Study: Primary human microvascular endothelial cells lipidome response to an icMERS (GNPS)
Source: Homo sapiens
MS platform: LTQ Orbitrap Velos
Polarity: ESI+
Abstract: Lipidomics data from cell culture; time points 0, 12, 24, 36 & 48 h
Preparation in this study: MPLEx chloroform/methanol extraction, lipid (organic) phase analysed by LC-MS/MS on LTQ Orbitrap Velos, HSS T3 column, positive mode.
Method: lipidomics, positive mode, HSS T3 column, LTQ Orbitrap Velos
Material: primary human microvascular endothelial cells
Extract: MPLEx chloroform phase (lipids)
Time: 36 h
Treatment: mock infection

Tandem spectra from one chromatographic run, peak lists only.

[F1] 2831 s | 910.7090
strong (>30%): 650.5154 651.5369 282.9675
medium (5-30%): 649.4852 628.5778 893.6830
weak (<5%): 629.5967 255.2803

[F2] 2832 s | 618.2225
strong (>30%): 599.6212 600.5870 601.5167
medium (5-30%): 562.4096 341.3058 308.3367 561.4359 560.4664 505.7578 583.4264

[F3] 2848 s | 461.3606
strong (>30%): 141.1075 289.1206 307.1819 321.2126 303.1190 99.0786 155.1387
medium (5-30%): 443.4778 149.0410 167.0441

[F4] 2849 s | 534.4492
strong (>30%): 516.4666
medium (5-30%): 479.2602 498.5078 517.5503 476.5223 474.5042 488.5224 502.3531 434.4940 478.3827

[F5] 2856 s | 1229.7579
strong (>30%): 309.1695 361.2303 310.3219 972.3909 1212.7543
medium (5-30%): 362.3160 973.6200 811.0211 966.4202 958.2559

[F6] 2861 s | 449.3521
strong (>30%): 291.1420 141.0839 290.1832 142.1314 431.4954 289.1636
medium (5-30%): 309.1491 85.0697 99.1049 308.2636

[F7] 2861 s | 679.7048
strong (>30%): 340.3558 184.0728
medium (5-30%): 185.0763 423.3206

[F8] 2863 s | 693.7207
strong (>30%): 354.4029
medium (5-30%): 184.0436 637.3628 675.6464 676.5046 185.0728
weak (<5%): 351.2832

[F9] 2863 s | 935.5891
strong (>30%): 283.0180 309.2772
medium (5-30%): 281.2463 653.5449 133.0852 675.5213 95.0849 184.0703
weak (<5%): 327.2068 310.2812

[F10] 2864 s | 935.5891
strong (>30%): 675.5189 905.8943 283.0556 676.6718 918.7756
medium (5-30%): 309.2593 917.7898 281.2435 307.2711 746.7784

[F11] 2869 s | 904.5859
strong (>30%): 551.3241 887.7466 886.5815
medium (5-30%): 874.7092 354.4372 719.6447 635.2471 287.0549 644.5842 868.9241

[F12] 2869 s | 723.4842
strong (>30%): 540.4733 184.0729 664.4655
medium (5-30%): 185.0760 146.9815 309.2779

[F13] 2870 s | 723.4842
strong (>30%): 664.5109
medium (5-30%): 705.5607 184.1375 706.5312 540.5878 665.4409

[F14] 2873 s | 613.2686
strong (>30%): 596.2618 239.2314
medium (5-30%): 340.0114 595.5466

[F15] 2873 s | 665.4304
strong (>30%): 647.4202 591.3575 535.2952 497.2416
medium (5-30%): 553.3029 479.2341 609.3645 495.2622 665.4242
weak (<5%): 207.1366

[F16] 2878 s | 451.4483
strong (>30%): 433.4570
medium (5-30%): 151.1404 415.4284 193.1546 123.1202 125.0983 165.1255 111.0776 137.1457 179.2196

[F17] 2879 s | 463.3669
strong (>30%): 445.4450 351.1577 141.1444 305.1660 291.1506 290.1622 142.1064
medium (5-30%): 304.1871 99.0704 309.2066

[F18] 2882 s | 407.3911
strong (>30%): 389.3669 323.3057
medium (5-30%): 267.2316 281.2266 295.2596 225.2018 239.1932 309.2681 253.2382 361.4048

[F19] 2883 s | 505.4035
strong (>30%): 487.4311
medium (5-30%): 469.4709 488.3476 449.3921 447.4993 377.3940 486.4283 445.4015 459.5162 448.3397

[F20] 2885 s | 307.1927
strong (>30%): 149.0229 251.0460
weak (<5%): 123.1162

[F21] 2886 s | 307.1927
strong (>30%): 149.0154 289.1789 167.0526
medium (5-30%): 141.1323 251.1126

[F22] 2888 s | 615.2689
strong (>30%): 598.3011
medium (5-30%): 597.6569 342.0542 339.9048 341.2654 241.2404

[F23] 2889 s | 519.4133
strong (>30%): 501.4471 463.3088
medium (5-30%): 483.4855 419.2315 151.1367 363.3071 502.3777 461.5047
weak (<5%): 445.5232 391.4658

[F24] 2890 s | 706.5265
strong (>30%): 184.0727
medium (5-30%): 185.0763 186.0770

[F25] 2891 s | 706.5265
strong (>30%): 184.0599
medium (5-30%): 185.0482 186.0464

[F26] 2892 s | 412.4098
strong (>30%): 394.4092 377.3932 395.4360
medium (5-30%): 167.1931 123.1330 366.4224 393.4107 382.4495
weak (<5%): 301.1650

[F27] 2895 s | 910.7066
strong (>30%): 283.0179
medium (5-30%): 283.2623 255.2310 311.2936 650.5172 284.0213 628.5372 133.0855 342.3070
weak (<5%): 341.3025

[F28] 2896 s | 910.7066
strong (>30%): 650.5964 651.6037 283.0771
medium (5-30%): 649.6149 311.2468 893.9202 255.2118 880.6227 628.6667 629.7177

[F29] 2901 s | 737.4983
strong (>30%): 227.2000 255.2313 256.2346 228.2035 184.0729
medium (5-30%): 199.1687 283.2625

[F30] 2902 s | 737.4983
strong (>30%): 255.2353 227.1833
medium (5-30%): 256.2211 228.2020 552.5566 596.6061 184.1089 283.2300 719.6370 720.4202

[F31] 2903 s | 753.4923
strong (>30%): 184.0730 146.9814 570.4556 694.4486 569.4530 548.4733
medium (5-30%): 693.4439 547.4693 309.2785 185.0766

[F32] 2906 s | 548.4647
strong (>30%): 530.5380 493.2527 531.4952
medium (5-30%): 457.4561 300.3098 377.2065 227.2267 473.4120 415.3107 225.1931

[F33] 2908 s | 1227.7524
strong (>30%): 1209.8398 1006.7187 1184.2816 862.8356
medium (5-30%): 844.6279 768.7215 926.9459 1024.6797 1069.9119 793.6511

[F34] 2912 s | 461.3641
strong (>30%): 289.0834 141.0879 303.0867 155.1471 99.0767 85.1072 307.1511
medium (5-30%): 321.1377 83.0856 113.1431

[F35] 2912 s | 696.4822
strong (>30%): 528.2565 584.3193 592.3622 536.2972 527.2524 648.4197 184.0731 567.3190
medium (5-30%): 480.2351 511.2587

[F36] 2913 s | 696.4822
strong (>30%): 679.3953
medium (5-30%): 648.4255 640.3793

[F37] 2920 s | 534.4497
strong (>30%): 516.5128 479.2296 517.5042
medium (5-30%): 348.2990 347.2652 525.8353 515.8898 498.5408 227.2002 275.2345

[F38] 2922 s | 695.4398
strong (>30%): 184.0728 527.2534 583.3163 535.2956 591.3569 185.0763
medium (5-30%): 186.0777 363.1704 479.2326 647.4226

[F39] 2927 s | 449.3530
strong (>30%): 290.2252 431.4172 291.1845 141.1360 142.1828 289.1436 309.2710
medium (5-30%): 99.0967 391.3876 308.2427

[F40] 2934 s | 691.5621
strong (>30%): 184.0853
medium (5-30%): 185.0549 673.6166 186.0600

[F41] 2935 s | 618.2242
strong (>30%): 599.5891 600.5826
medium (5-30%): 601.4039 559.6433 558.5516 560.5173 581.7695 341.3368 562.5527 573.5453

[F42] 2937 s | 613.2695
strong (>30%): 596.1982 239.2081
medium (5-30%): 339.9627
weak (<5%): 594.9466

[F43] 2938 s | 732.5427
strong (>30%): 184.0369
medium (5-30%): 185.0537 186.0667
weak (<5%): 715.6816

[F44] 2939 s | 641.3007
strong (>30%): 585.4311
medium (5-30%): 623.5718 624.3074 596.4883 267.1567 355.4286 583.5068 622.8005
weak (<5%): 529.3192

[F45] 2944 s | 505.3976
strong (>30%): 487.3981 449.3150
medium (5-30%): 447.4383 488.4032 469.4989 448.3658
weak (<5%): 461.7042 445.4510 496.8238 393.3857

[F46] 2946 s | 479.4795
strong (>30%): 461.4761 151.1461 193.1996 443.4691 123.1290 109.1051 125.1190 111.1142 165.1807 137.0955

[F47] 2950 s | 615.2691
strong (>30%): 598.2798 597.5250
medium (5-30%): 241.2843 342.0837 240.2535 341.2418
weak (<5%): 607.1749

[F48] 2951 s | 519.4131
strong (>30%): 501.5111
medium (5-30%): 477.4004 463.3728 151.1208 502.4547
weak (<5%): 235.2155 421.4540

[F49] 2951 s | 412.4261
strong (>30%): 394.4029
medium (5-30%): 301.1405 90.0541 310.3075 351.3622 356.3881 352.3883
weak (<5%): 189.0164 95.0849

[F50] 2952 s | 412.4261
strong (>30%): 394.4090
medium (5-30%): 395.4326 342.4115 301.2191
weak (<5%): 352.4320 367.3841

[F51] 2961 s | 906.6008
strong (>30%): 888.7814 309.2592 647.6395 819.3821 871.6879
medium (5-30%): 889.7031 872.8748 846.9629 861.4745 310.1864

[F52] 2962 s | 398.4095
strong (>30%): 370.4031 380.3873
medium (5-30%): 326.3766 368.3867 354.3720
weak (<5%): 352.3926

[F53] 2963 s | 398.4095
strong (>30%): 380.4358 370.4396
medium (5-30%): 381.3547 299.2178 354.3865 342.3700 371.4463 352.3899
weak (<5%): 356.3519

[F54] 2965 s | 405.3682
strong (>30%): 293.2887
medium (5-30%): 387.3924 294.3368

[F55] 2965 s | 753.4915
strong (>30%): 184.0728 146.9812
medium (5-30%): 570.4554 548.4747 569.4528 185.0766 547.4705 694.4503
weak (<5%): 693.4532

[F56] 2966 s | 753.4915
strong (>30%): 694.5415 693.5284
medium (5-30%): 184.0430 570.5032 569.5852 735.6822 695.5779 736.4659
weak (<5%): 706.4941

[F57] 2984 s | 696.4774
strong (>30%): 584.3202 528.2573 640.3825 592.3620
medium (5-30%): 527.2542 536.3000 364.1743 583.3173 648.4230 363.1710

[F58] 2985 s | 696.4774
strong (>30%): 679.4801 640.4762
medium (5-30%): 648.5067 639.5649
weak (<5%): 584.3625

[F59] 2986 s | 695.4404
strong (>30%): 639.4498 647.4905
medium (5-30%): 583.3600
weak (<5%): 475.3078 677.4892

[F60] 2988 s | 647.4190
strong (>30%): 591.4115
medium (5-30%): 535.3179 479.2628
weak (<5%): 629.5705
